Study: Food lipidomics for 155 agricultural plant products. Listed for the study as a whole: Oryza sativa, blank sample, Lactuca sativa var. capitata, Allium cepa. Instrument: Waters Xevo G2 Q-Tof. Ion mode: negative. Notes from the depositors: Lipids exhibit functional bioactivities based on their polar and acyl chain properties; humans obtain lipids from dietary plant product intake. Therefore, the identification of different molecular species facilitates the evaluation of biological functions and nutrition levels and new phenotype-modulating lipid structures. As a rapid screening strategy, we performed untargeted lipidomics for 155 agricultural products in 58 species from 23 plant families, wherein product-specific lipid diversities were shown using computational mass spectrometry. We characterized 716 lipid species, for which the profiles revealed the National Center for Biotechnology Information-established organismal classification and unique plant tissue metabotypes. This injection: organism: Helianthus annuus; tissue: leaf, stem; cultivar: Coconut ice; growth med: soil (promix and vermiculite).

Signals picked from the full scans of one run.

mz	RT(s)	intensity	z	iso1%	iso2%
197.8090	443	4.2e2	-	-	-
1423.9619	443	2.2e2	-	-	-
929.7441	443	3.6e2	-	-	-
1445.9291	443	2.5e2	-	-	-
1065.8447	443	2.1e2	-	-	-
194.0802	443	1.7e2	-	-	-
1448.9989	443	1.5e2	-	-	-
870.6271	444	2.0e2	-	-	-
159.9805	444	1.5e2	-	-	-
937.5359	445	4.0e2	-	-	-
144.8811	445	3.5e2	-	-	-
1448.9558	445	2.6e2	-	-	-
136.0530	445	2.6e2	-	-	-
931.7268	445	1.8e2	-	-	-
181.9342	445	1.7e2	-	-	-
507.5227	445	4.3e2	-	-	-
670.4500	445	2.8e2	-	-	-
793.4357	445	2.7e2	-	-	-
941.7364	445	2.4e2	-	-	-
125.0341	445	1.6e2	-	-	-
697.4756	446	4.9e2	-	-	-
142.8813	446	3.2e2	-	-	-
101.9351	446	1.7e2	-	-	-
941.7563	446	3.2e2	-	-	-
320.7169	446	2.2e2	-	-	-
1420.9360	446	1.8e2	-	-	-
194.0865	446	1.5e2	-	-	-
127.0502	446	3.3e2	-	-	-
195.7992	447	2.4e2	-	-	-
322.7094	447	2.3e2	-	-	-
753.4209	447	2.9e2	-	-	-
938.5267	447	3.0e2	-	-	-
673.4766	447	2.3e2	-	-	-
124.0530	448	2.0e2	-	-	-
197.8067	448	4.0e2	-	-	-
951.5182	448	1.8e2	-	-	-
691.4332	449	4.3e2	-	-	-
101.9307	449	1.8e2	-	-	-
763.4524	449	2.5e2	-	-	-
231.9339	449	1.7e2	-	-	-
197.8098	449	3.4e2	-	-	-
1447.9365	449	3.0e2	-	-	-
134.0338	449	2.4e2	-	-	-
157.9324	449	1.4e2	-	-	-
696.4642	449	7.0e2	-	-	-
127.0506	450	1.5e2	-	-	-
937.5267	450	2.6e2	-	-	-
1445.9513	450	2.2e2	-	-	-
697.4765	450	5.1e2	-	-	-
123.0550	450	1.9e2	-	-	-
430.6217	451	1.5e2	-	-	-
219.8432	451	2.1e2	-	-	-
133.0399	451	1.7e2	-	-	-
729.4395	451	1.6e2	-	-	-
158.9735	451	6.3e2	-	-	-
791.4180	451	3.0e2	-	-	-
137.0096	451	1.8e2	-	-	-
601.5602	452	2.4e2	-	-	-
602.5614	452	1.9e2	-	-	-
106.0402	452	3.4e2	-	-	-
933.7427	452	3.3e2	1	82	-
1445.9173	452	2.5e2	-	-	-
794.4199	452	1.9e2	-	-	-
159.9755	452	1.8e2	-	-	-
139.0057	452	1.6e2	-	-	-
672.4614	452	4.9e2	-	-	-
199.8027	452	2.0e2	-	-	-
960.7441	452	2.3e2	-	-	-
944.7732	453	6.4e2	-	-	-
1423.9555	453	2.2e2	-	-	-
871.6254	453	1.9e2	-	-	-
952.5017	453	2.1e2	-	-	-
150.0662	453	1.9e2	-	-	-
697.4797	453	5.2e2	1	47	-
756.4530	453	2.2e2	-	-	-
951.5011	453	1.9e2	-	-	-
1447.9435	453	1.7e2	-	-	-
802.5623	453	1.6e2	-	-	-
696.4624	453	6.6e2	-	-	-
699.4948	453	3.4e2	-	-	-
1445.9483	453	2.4e2	-	-	-
945.7693	453	1.8e2	-	-	-
696.4722	454	6.3e2	-	-	-
320.7199	454	2.0e2	-	-	-
219.8445	454	1.7e2	-	-	-
670.4703	454	2.4e2	-	-	-
195.8079	454	1.6e2	-	-	-
938.5368	454	2.8e2	-	-	-
121.0400	454	2.1e2	-	-	-
142.8826	454	1.5e2	-	-	-
1090.8629	455	4.2e2	1	38	-
197.8117	455	2.5e2	-	-	-
1447.9603	455	2.4e2	-	-	-
142.8789	455	2.1e2	-	-	-
670.4511	455	3.4e2	-	-	-
139.0050	455	3.3e2	-	-	-
199.8059	455	1.8e2	-	-	-
731.4465	455	1.4e2	-	-	-
112.9983	455	2.6e2	-	-	-
1399.9328	455	2.4e2	-	-	-
322.7109	456	3.5e2	-	-	-
134.0354	456	1.8e2	-	-	-
1450.9740	456	1.6e2	-	-	-
694.4592	456	3.7e2	-	-	-
136.0516	456	2.2e2	-	-	-
199.7999	456	1.5e2	-	-	-
694.4474	456	7.0e2	-	-	-
1089.8522	456	6.8e2	-	-	-
148.0512	456	1.6e2	-	-	-
937.5345	456	4.5e2	-	-	-
197.8083	456	2.9e2	-	-	-
746.6056	457	1.7e2	-	-	-
320.7136	457	1.5e2	-	-	-
697.4765	457	5.3e2	-	-	-
769.4506	457	3.6e2	1	60	-
945.7454	457	2.0e2	-	-	-
711.4843	457	2.0e2	-	-	-
673.4727	457	5.9e2	-	-	-
195.8118	457	3.7e2	-	-	-
1525.1580	457	2.2e2	-	-	-
698.4858	458	4.1e2	1	61	-
691.4387	458	2.7e2	-	-	-
320.7173	458	2.0e2	-	-	-
1444.9567	458	1.6e2	-	-	-
951.5131	458	1.5e2	-	-	-
769.4233	458	2.0e2	-	-	-
955.7551	458	1.7e2	-	-	-
943.7426	458	1.5e2	-	-	-
142.8833	459	3.7e2	-	-	-
124.0514	459	2.4e2	-	-	-
106.0385	459	2.5e2	-	-	-
1524.1656	460	2.0e2	-	-	-
670.4502	460	3.6e2	-	-	-
769.4333	460	3.2e2	-	-	-
201.9601	460	2.7e2	-	-	-
110.0362	460	2.0e2	-	-	-
699.4969	461	2.3e2	-	-	-
758.4677	461	1.8e2	-	-	-
735.4657	461	1.7e2	-	-	-
120.0577	461	1.5e2	-	-	-
696.4598	462	5.3e2	-	-	-
1115.8736	462	3.5e2	-	-	-
952.5181	462	2.2e2	-	-	-
197.8042	462	3.2e2	-	-	-
969.7792	463	6.4e2	-	-	-
106.0406	463	1.7e2	-	-	-
970.7962	463	3.5e2	-	-	-
746.6018	463	3.0e2	-	-	-
698.4914	463	1.6e2	-	-	-
195.8097	463	2.8e2	-	-	-
221.8429	463	2.2e2	-	-	-
791.4338	463	2.1e2	-	-	-
148.0527	463	1.7e2	-	-	-
696.4660	464	6.0e2	-	-	-
870.6276	464	2.4e2	-	-	-
320.7136	464	2.1e2	-	-	-
219.8443	464	2.6e2	-	-	-
322.7153	464	3.6e2	-	-	-
199.8065	464	2.7e2	-	-	-
320.7209	464	2.5e2	-	-	-
769.4415	464	1.6e2	-	-	-
957.7843	464	4.6e2	-	-	-
673.4712	465	3.7e2	-	-	-
150.0650	465	1.9e2	-	-	-
770.4359	465	1.6e2	-	-	-
1116.8704	465	1.6e2	-	-	-
127.0509	465	2.6e2	-	-	-
562.5705	465	3.3e2	-	-	-
939.5349	465	1.8e2	-	-	-
124.0501	465	1.6e2	-	-	-
957.7681	466	5.8e2	1	51	-
146.8795	466	4.2e2	-	-	-
197.8085	466	3.2e2	-	-	-
692.4516	466	2.4e2	-	-	-
793.4270	466	2.2e2	-	-	-
769.4249	466	2.0e2	-	-	-
144.8817	466	4.2e2	-	-	-
938.5390	466	2.9e2	-	-	-
791.4218	466	3.6e2	-	-	-
137.0091	466	2.2e2	-	-	-
320.7154	467	2.9e2	-	-	-
1447.9686	467	1.8e2	-	-	-
694.4534	467	3.8e2	-	-	-
106.0400	468	2.5e2	-	-	-
959.7653	468	1.5e2	-	-	-
937.5328	468	3.2e2	-	-	-
137.0340	468	2.0e2	-	-	-
110.0338	468	1.6e2	-	-	-
795.3984	468	1.5e2	-	-	-
669.4520	468	6.9e2	-	-	-
142.8798	469	2.1e2	-	-	-
957.7687	469	5.4e2	-	-	-
670.4341	470	2.0e2	-	-	-
870.6066	470	2.0e2	-	-	-
938.5315	470	3.6e2	1	33	-
195.8082	470	2.9e2	-	-	-
672.4612	471	5.1e2	-	-	-
694.4614	471	4.8e2	-	-	-
957.7808	471	4.1e2	-	-	-
751.6338	471	2.1e2	-	-	-
148.0508	471	1.9e2	-	-	-
180.8392	471	7.0e2	-	-	-
112.9927	471	2.1e2	-	-	-
322.7171	471	2.4e2	-	-	-
959.7435	472	2.7e2	1	57	-
219.8415	472	2.6e2	-	-	-
136.0508	472	2.2e2	-	-	-
159.9776	472	2.0e2	-	-	-
970.7916	472	4.0e2	-	-	-
958.7935	472	4.0e2	-	-	-
110.0418	472	2.6e2	-	-	-
697.4850	472	5.0e2	-	-	-
951.5245	472	1.8e2	-	-	-
672.4675	473	5.3e2	-	-	-
199.8056	473	2.9e2	-	-	-
793.4433	473	1.8e2	-	-	-
669.4526	473	6.8e2	1	64	-
124.0499	473	3.5e2	-	-	-
134.0391	473	2.7e2	-	-	-
938.5210	473	2.4e2	-	-	-
148.0506	473	1.8e2	-	-	-
769.4215	473	4.4e2	-	-	-
101.9348	474	3.6e2	-	-	-
197.8071	474	3.6e2	-	-	-
142.8840	474	3.3e2	-	-	-
937.5413	474	2.2e2	-	-	-
187.9396	474	1.6e2	-	-	-
1117.8929	475	6.1e2	-	-	-
692.4376	475	2.0e2	-	-	-
697.4767	475	4.6e2	-	-	-
138.0250	475	1.9e2	-	-	-
159.9738	475	3.1e2	-	-	-
673.4769	476	4.1e2	-	-	-
106.0422	476	2.6e2	-	-	-
137.0340	476	2.3e2	-	-	-
961.7509	476	3.2e2	-	-	-
791.4187	476	4.2e2	-	-	-
691.4470	477	4.3e2	-	-	-
670.4525	477	2.6e2	-	-	-
789.4179	477	2.3e2	-	-	-
694.4537	477	6.8e2	-	-	-
139.0057	477	1.9e2	-	-	-
749.6067	477	5.3e2	-	-	-
134.0353	477	2.5e2	-	-	-
697.4853	477	6.0e2	-	-	-
672.4630	477	5.2e2	-	-	-
699.4869	477	1.7e2	-	-	-
961.7587	478	7.0e2	-	-	-
195.8124	478	3.8e2	-	-	-
485.2816	478	2.4e2	-	-	-
194.0816	478	2.0e2	-	-	-
197.8050	479	3.4e2	-	-	-
962.7674	479	4.3e2	-	-	-
988.7779	479	3.6e2	-	-	-
734.4421	479	2.7e2	-	-	-
699.5024	479	2.3e2	-	-	-
123.0540	479	2.3e2	-	-	-
197.8089	479	2.1e2	-	-	-
127.0496	480	1.5e2	-	-	-
698.4863	480	2.7e2	-	-	-
1118.8943	480	2.7e2	-	-	-
320.7193	480	2.5e2	-	-	-
120.0542	480	1.6e2	-	-	-
106.0370	480	1.6e2	-	-	-
963.7761	480	2.2e2	-	-	-
694.4529	481	4.0e2	-	-	-
142.8824	481	3.0e2	-	-	-
756.4454	481	2.3e2	-	-	-
670.4520	481	3.1e2	-	-	-
767.4290	481	1.6e2	-	-	-
575.5774	482	1.6e2	-	-	-
696.4683	482	5.8e2	1	68	-
195.8090	482	4.2e2	-	-	-
187.9439	482	3.7e2	-	-	-
939.5274	482	2.1e2	-	-	-
159.9789	482	1.8e2	-	-	-
951.5150	482	1.5e2	-	-	-
101.9336	482	1.5e2	-	-	-
144.8816	483	5.7e2	-	-	-
937.5293	483	2.2e2	-	-	-
870.6270	483	1.5e2	-	-	-
729.4328	483	2.0e2	-	-	-
963.7725	483	1.7e2	-	-	-
692.4431	483	1.5e2	-	-	-
127.0483	483	1.5e2	-	-	-
142.8855	483	3.6e2	-	-	-
106.0418	483	1.7e2	-	-	-
697.4794	483	6.2e2	-	-	-
121.0432	483	1.9e2	-	-	-
107.0229	484	3.1e2	-	-	-
148.0510	484	2.1e2	-	-	-
972.8007	484	1.8e2	-	-	-
757.4469	484	1.7e2	-	-	-
485.2823	485	2.9e2	-	-	-
789.3766	485	1.7e2	-	-	-
182.8326	485	1.5e2	-	-	-
670.4414	485	4.7e2	-	-	-
769.4166	485	1.9e2	-	-	-
195.8122	485	2.7e2	-	-	-
952.5113	485	2.4e2	-	-	-
673.4727	485	3.5e2	-	-	-
101.9339	486	1.7e2	-	-	-
106.0445	486	1.7e2	-	-	-
791.4096	486	2.1e2	-	-	-
1445.9571	486	1.6e2	-	-	-
320.7175	486	2.1e2	-	-	-
951.4979	486	1.5e2	-	-	-
699.4900	487	2.3e2	-	-	-
1131.8906	487	1.5e2	-	-	-
219.8435	487	2.5e2	-	-	-
870.6094	487	2.3e2	-	-	-
694.4523	487	4.9e2	-	-	-
691.4368	487	3.3e2	-	-	-
758.4664	487	2.6e2	-	-	-
696.4757	487	5.4e2	-	-	-
123.0586	487	2.6e2	-	-	-
485.2866	487	1.7e2	-	-	-
106.0401	488	2.8e2	-	-	-
937.5334	488	2.4e2	-	-	-
139.0079	488	2.1e2	-	-	-
202.9310	488	2.3e2	-	-	-
158.9749	489	7.0e2	-	-	-
159.9751	489	1.7e2	-	-	-
938.5369	489	2.7e2	-	-	-
195.8144	489	2.0e2	-	-	-
491.3528	489	1.5e2	-	-	-
123.0558	489	3.3e2	-	-	-
127.0517	489	3.2e2	-	-	-
937.5415	490	4.8e2	-	-	-
124.0513	490	2.3e2	-	-	-
107.0302	490	1.6e2	-	-	-
985.8067	490	2.3e2	-	-	-
756.4324	490	2.0e2	-	-	-
699.4997	491	1.6e2	-	-	-
134.0371	491	2.4e2	-	-	-
699.4856	491	3.5e2	-	-	-
101.9329	491	3.1e2	-	-	-
142.8846	491	2.8e2	-	-	-
199.8019	491	1.9e2	-	-	-
669.4565	492	5.2e2	-	-	-
174.9548	492	2.3e2	-	-	-
670.4431	492	3.7e2	-	-	-
734.4570	492	2.2e2	-	-	-
324.7139	492	1.6e2	-	-	-
697.4802	493	5.5e2	-	-	-
139.0118	493	3.0e2	-	-	-
110.0397	493	2.1e2	-	-	-
157.9292	493	2.1e2	-	-	-
187.9440	493	1.8e2	-	-	-
673.4676	493	3.4e2	-	-	-
195.8122	493	3.2e2	-	-	-
758.4715	493	2.2e2	-	-	-
732.4295	494	1.6e2	-	-	-
137.0102	494	2.0e2	-	-	-
672.4617	495	6.5e2	-	-	-
195.8093	495	3.7e2	-	-	-
134.0357	496	2.2e2	-	-	-
101.9322	496	3.6e2	-	-	-
142.8854	496	2.2e2	-	-	-
985.7937	496	1.8e2	-	-	-
698.4820	496	3.2e2	-	-	-
144.8852	496	2.8e2	-	-	-
692.4424	496	2.6e2	-	-	-
106.0430	496	2.2e2	-	-	-
697.4808	496	3.7e2	-	-	-
137.0102	497	2.1e2	-	-	-
759.4592	497	2.1e2	-	-	-
793.4216	497	1.8e2	-	-	-
694.4634	498	3.2e2	-	-	-
144.8795	498	2.8e2	-	-	-
199.8034	498	2.7e2	-	-	-
670.4629	498	2.3e2	-	-	-
322.7205	498	2.2e2	-	-	-
187.9401	498	1.8e2	-	-	-
757.4462	498	1.6e2	-	-	-
123.0582	498	2.0e2	-	-	-
130.0427	498	1.9e2	-	-	-
197.8071	499	2.4e2	-	-	-
697.4832	500	5.4e2	-	-	-
673.4792	500	3.5e2	-	-	-
692.4261	500	2.0e2	-	-	-
1019.8116	500	1.7e2	-	-	-
167.8823	500	2.7e2	-	-	-
324.7131	500	1.8e2	-	-	-
673.4792	501	3.5e2	-	-	-
142.8776	501	2.0e2	-	-	-
187.9432	501	2.0e2	-	-	-
106.0405	501	2.1e2	-	-	-
769.4297	501	3.1e2	-	-	-
127.0519	501	2.5e2	-	-	-
698.4687	501	2.4e2	-	-	-
204.9369	501	1.6e2	-	-	-
694.4451	502	4.8e2	-	-	-
322.7119	502	3.4e2	-	-	-
735.4655	502	1.6e2	-	-	-
115.9196	502	2.6e2	-	-	-
692.4353	502	1.9e2	-	-	-
138.0214	502	1.7e2	-	-	-
778.4604	502	1.5e2	-	-	-
937.5310	503	3.1e2	-	-	-
